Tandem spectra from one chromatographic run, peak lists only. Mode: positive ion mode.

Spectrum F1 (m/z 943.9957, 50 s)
peak_mz;norm. int.
107.9639;31
135.0473;28
427.1398;19
690.1708;16
748.0587;27
750.7047;26
753.1644;16
758.4791;16
779.6861;20
816.6393;20
824.1188;12
830.6750;22
853.2275;17
928.3184;11
940.8923;5
942.1617;22
944.0007;100

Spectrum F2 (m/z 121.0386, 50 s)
peak_mz;norm. int.
78.9854;61
84.9591;61
88.0220;100
88.0874;22
96.9929;73
97.9945;96
104.0123;59
115.9982;71
118.0442;92

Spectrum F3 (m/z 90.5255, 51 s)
peak_mz;norm. int.
79.0176;38
79.4864;6
79.5964;5
80.0175;8
81.5207;21
87.8542;16
88.0219;100
88.5266;28
88.6763;20

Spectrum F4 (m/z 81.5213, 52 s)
peak_mz;norm. int.
79.0181;100
79.5130;46

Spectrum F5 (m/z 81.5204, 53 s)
peak_mz;norm. int.
79.0169;100

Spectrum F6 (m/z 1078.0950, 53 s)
peak_mz;norm. int.
108.9394;9
154.0974;9
157.0607;13
157.0843;100
157.9018;3
158.0921;12
158.9456;5
162.8763;5
368.6885;3
480.9594;7
550.4569;2
556.9387;10
614.8047;4
624.7569;8
657.9823;10
713.8407;5
735.5994;4
813.7145;14
846.8660;8
924.3290;6
943.9901;17

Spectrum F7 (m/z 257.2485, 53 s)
peak_mz;norm. int.
84.0085;36
89.0625;39
99.0605;38
144.0731;41
155.0705;42
167.8970;44
179.9288;40
193.0948;38
197.0169;35
202.1926;31
207.0575;46
215.0375;27
216.9344;37
223.1029;11
228.1156;42
235.1470;9
240.1229;33
252.9521;42
257.2451;100

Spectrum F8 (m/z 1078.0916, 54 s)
peak_mz;norm. int.
154.0913;17
156.9784;19
157.0832;100
158.0568;6
158.0868;10
159.2066;8
171.0245;7
455.9601;19
716.3991;7
742.7805;14
881.7069;11
906.6672;17
921.9725;17
944.0078;13
1031.1116;17
1056.9514;12

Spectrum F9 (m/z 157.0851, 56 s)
peak_mz;norm. int.
83.0470;7
116.9791;18
126.0207;19
127.0140;15
133.9793;39
134.0530;21
139.0730;12
140.9132;23
142.9795;17
143.0318;7
143.9848;20
157.0835;100

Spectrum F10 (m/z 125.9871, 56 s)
peak_mz;norm. int.
81.1118;54
84.9573;100
93.0152;55
102.9692;42
103.0265;62
111.9892;47
115.0362;45
120.9816;52
124.0503;29

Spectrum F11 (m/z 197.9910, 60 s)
peak_mz;norm. int.
84.9611;39
150.1082;38
152.9482;39
156.9638;38
158.9560;43
174.9787;100
175.9655;46
176.9760;23
179.9905;36
185.9791;14
192.9793;25
193.1256;13
196.0497;58
196.1249;48

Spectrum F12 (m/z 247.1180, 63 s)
peak_mz;norm. int.
135.0527;100
170.1518;20
183.9232;34
204.9681;44
225.0114;34
229.2105;38
238.9465;34

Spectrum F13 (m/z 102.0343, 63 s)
peak_mz;norm. int.
79.0162;51
81.0133;15
87.9941;6
88.0228;100
91.0235;14
93.8997;17
97.0279;28
97.1223;2
99.0229;17
100.0314;14

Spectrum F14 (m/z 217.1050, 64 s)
peak_mz;norm. int.
86.1033;27
94.9415;21
157.0934;15
217.1039;100

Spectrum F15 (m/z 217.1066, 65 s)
peak_mz;norm. int.
118.0681;22
125.9807;18
142.9392;20
181.9542;24
195.0234;23
206.0173;20
212.1340;14
217.1035;100

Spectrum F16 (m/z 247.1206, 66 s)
peak_mz;norm. int.
90.0263;5
135.0035;36
135.0536;100
185.0092;38
186.0115;51
190.1300;38
202.9316;35
203.0223;31
210.9816;41
227.9357;33
247.1233;23

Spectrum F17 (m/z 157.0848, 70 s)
peak_mz;norm. int.
106.9897;26
132.0390;45
133.9703;17
141.1047;29
157.0811;100

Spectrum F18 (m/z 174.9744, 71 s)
peak_mz;norm. int.
115.0363;34
125.0115;35
133.0028;42
156.9619;62
158.0037;60
162.8384;15
174.9725;100

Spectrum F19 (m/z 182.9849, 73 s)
peak_mz;norm. int.
82.0297;46
96.0863;29
97.9670;30
102.9623;41
109.0973;38
113.9627;34
141.9612;58
152.9456;26
157.1381;19
159.9672;100
160.1039;43
161.9715;24
178.9885;23
180.0170;29

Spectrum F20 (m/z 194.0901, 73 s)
peak_mz;norm. int.
107.0957;30
107.9557;28
125.1338;39
134.9411;33
135.0529;100
138.0501;54
147.1114;15
153.0735;46
176.9746;36

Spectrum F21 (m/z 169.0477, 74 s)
peak_mz;norm. int.
109.0600;21
128.0204;36
128.9537;19
130.0061;40
134.9422;71
136.9797;49
144.0495;50
145.0083;37
147.9933;21
149.9572;27
150.0254;43
158.9630;37
160.0436;28
169.0472;100

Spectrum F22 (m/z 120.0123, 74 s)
peak_mz;norm. int.
78.9166;5
84.9593;13
96.9956;26
97.9867;11
101.9477;10
102.0100;13
103.8887;6
120.0123;100

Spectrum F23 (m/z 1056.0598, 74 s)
peak_mz;norm. int.
114.0955;10
134.8488;25
135.0533;34
157.0784;32
243.9509;30
436.0030;5
460.8750;11
585.0391;29
663.2643;18
721.8458;29
755.7004;33
842.7692;31
854.4144;15
857.3179;28
870.1949;33
884.7349;43
943.6717;18
943.9827;100
945.0130;37
946.0193;15
965.1829;15
1030.3855;25
1053.9359;29

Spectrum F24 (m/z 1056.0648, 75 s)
peak_mz;norm. int.
134.0715;45
135.0533;40
244.1403;29
255.2397;16
516.7808;5
621.9125;21
699.8032;21
725.6604;29
736.3936;29
773.0038;29
775.4886;19
796.6329;40
825.8448;33
883.7407;17
896.6472;31
941.6926;35
944.0001;100
944.9949;54
945.6945;26
946.0073;24
948.1671;10
963.9284;26
998.4346;5
1038.9575;33
1040.0027;26

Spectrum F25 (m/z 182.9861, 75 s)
peak_mz;norm. int.
97.9685;56
99.0468;32
99.1121;6
101.9477;23
113.9612;30
119.9579;21
125.9874;25
126.9469;22
133.9794;100
135.9388;31
141.9545;28
142.9582;20
143.1200;31
143.9683;24
143.9874;27
152.9530;19
159.0336;34
159.9671;54
159.9982;30
160.9874;31
162.0020;13
162.0526;14
164.0717;32
164.9756;29
166.1340;9
172.9667;37
173.1302;14
174.1182;15
179.9717;6

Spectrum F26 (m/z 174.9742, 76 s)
peak_mz;norm. int.
106.9949;39
116.9750;25
124.9981;32
128.9469;24
138.9559;36
140.9606;38
149.0087;29
156.9637;32
158.0047;29
174.9725;100

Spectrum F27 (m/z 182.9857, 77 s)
peak_mz;norm. int.
96.9949;14
97.9687;16
113.9594;14
117.9773;12
123.0401;17
139.0778;24
141.9585;38
141.9801;17
142.1271;18
142.9820;21
143.9945;14
149.9838;18
151.0086;28
156.1350;18
158.9258;14
159.0160;20
159.9694;100
163.9621;17

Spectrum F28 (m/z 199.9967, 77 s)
peak_mz;norm. int.
108.0611;41
109.1015;36
124.9981;36
128.9457;32
135.9410;17
140.9656;39
146.9570;37
148.0174;18
157.9644;12
158.0269;40
158.9690;46
159.9730;41
162.9373;32
176.0240;45
176.9715;34
177.9783;43
182.1313;40
183.1769;50
199.9983;100

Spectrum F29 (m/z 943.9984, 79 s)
peak_mz;norm. int.
353.9982;13
482.2783;13
490.7669;11
585.0244;10
604.1069;11
652.3123;9
662.0659;4
665.2990;15
666.6078;8
733.6599;8
756.7556;12
758.8635;11
776.4804;11
790.4533;17
792.3612;13
793.7670;9
796.0269;8
829.2836;7
856.8051;10
901.9973;10
933.4774;7
943.9929;100

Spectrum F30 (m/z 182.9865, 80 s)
peak_mz;norm. int.
97.9678;59
101.9477;44
113.9701;24
125.9874;25
141.9565;37
151.0453;45
157.1457;35
159.9677;100
160.0159;47
163.9367;33
163.9621;38
165.0974;21
169.9834;41
177.9841;47
179.9904;31

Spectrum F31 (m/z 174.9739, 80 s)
peak_mz;norm. int.
107.9930;16
109.0745;22
134.0347;18
134.9874;24
135.0036;22
135.0498;31
152.9382;7
156.9562;25
156.9726;23
158.0046;55
158.9647;24
160.8270;23
170.9805;19
174.9754;100

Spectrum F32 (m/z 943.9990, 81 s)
peak_mz;norm. int.
470.7345;13
597.4286;14
613.2534;10
637.9509;6
659.9900;8
672.8925;9
709.3747;11
710.9011;5
716.4907;6
749.0174;9
808.6235;16
865.9462;7
878.7167;13
879.2946;14
879.9021;9
933.7632;5
943.9944;100

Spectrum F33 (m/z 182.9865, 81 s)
peak_mz;norm. int.
84.9592;34
86.0609;31
97.9724;29
110.0718;29
113.9679;40
124.0328;29
141.9608;100
143.9972;27
148.9797;29
156.1351;32
159.9655;58
160.0083;35
161.0137;32
164.0131;42
172.9733;47
179.9798;23

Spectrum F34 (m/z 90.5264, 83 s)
peak_mz;norm. int.
81.2749;9
82.7374;19
88.0224;100

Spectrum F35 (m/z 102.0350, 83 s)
peak_mz;norm. int.
79.0177;46
88.0231;100
89.0195;24
97.0263;23
97.0385;24
99.8520;5
100.1384;8

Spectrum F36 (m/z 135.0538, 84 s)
peak_mz;norm. int.
84.1071;8
89.0646;5
90.0640;6
116.8890;7
118.9168;5
118.9667;6
122.9873;7
135.0518;100

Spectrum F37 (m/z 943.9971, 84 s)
peak_mz;norm. int.
525.0972;11
553.1349;6
570.7626;12
600.7681;13
606.0542;8
671.2683;16
681.8578;13
718.0247;12
723.8669;10
740.3444;12
822.3338;14
834.1879;10
858.9315;4
907.7708;8
911.7001;10
913.3282;9
942.2911;8
943.9889;100

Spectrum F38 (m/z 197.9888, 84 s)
peak_mz;norm. int.
106.9908;31
134.9412;30
147.9521;26
156.9596;43
158.9534;28
158.9735;39
170.1675;41
173.1093;34
174.9760;100
175.9680;22
176.9694;33
177.0197;36
181.9865;22
184.9660;27

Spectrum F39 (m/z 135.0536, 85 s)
peak_mz;norm. int.
82.0766;7
98.0044;12
106.9641;4
115.9641;6
126.0120;9
135.0527;100

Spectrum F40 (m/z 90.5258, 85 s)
peak_mz;norm. int.
79.0178;44
88.0249;100
90.5252;22

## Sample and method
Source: Homo sapiens
Instrument: maXis
Sample: clinical group: healthy; extract: ethanol-water (1:1); material: hand skin swab; method: C18 reverse phase, ESI positive, maXis
Data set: Trace detection of skin molecules on objects Volunteers 1-11 MS/MS Data
Tags: proteomics
MassIVE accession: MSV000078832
